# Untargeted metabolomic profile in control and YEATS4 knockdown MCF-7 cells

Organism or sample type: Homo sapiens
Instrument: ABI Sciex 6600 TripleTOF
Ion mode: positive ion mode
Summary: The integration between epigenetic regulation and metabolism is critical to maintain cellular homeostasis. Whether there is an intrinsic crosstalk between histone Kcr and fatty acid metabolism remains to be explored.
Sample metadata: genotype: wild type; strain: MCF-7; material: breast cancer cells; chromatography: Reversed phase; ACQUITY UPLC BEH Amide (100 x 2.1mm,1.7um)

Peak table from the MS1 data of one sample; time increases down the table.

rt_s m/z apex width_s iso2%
291 543.178 1.8e3 3 -
291 367.064 1.7e3 5 -
291 737.397 1.6e3 2 -
291 312.019 1.5e3 6 -
292 195.051 2.7e3 5 -
292 401.266 2.2e3 3 -
292 217.115 1.8e3 12 -
293 342.110 3.9e3 3 -
293 457.177 1.8e3 3 -
293 130.054 1.6e4 3 -
293 211.076 1.2e4 3 -
293 174.129 1.2e4 3 -
293 304.162 9.2e3 3 -
293 172.066 9.1e3 3 -
293 84.047 4.0e3 3 -
293 366.066 3.3e3 7 -
293 279.104 2.8e3 8 -
293 227.050 2.2e3 3 -
293 171.082 1.7e3 3 -
294 157.102 1.1e4 3 -
294 481.134 1.7e3 6 -
295 300.133 1.2e4 3 -
295 215.148 3.1e3 5 -
295 175.124 2.8e3 9 -
295 499.223 2.7e3 4 -
295 338.089 8.6e3 3 -
295 110.074 3.5e3 5 -
295 156.082 3.2e3 5 -
295 121.108 2.3e3 7 -
295 293.075 2.2e3 3 -
296 102.094 8.2e3 12 -
296 213.131 3.3e3 3 -
296 375.112 1.8e3 5 -
296 348.183 1.7e3 3 -
297 184.078 5.7e3 4 -
297 275.181 1.8e3 3 -
297 333.188 1.8e3 4 -
297 152.075 2.0e3 5 -
297 371.147 1.6e3 4 -
299 248.159 1.4e4 4 -
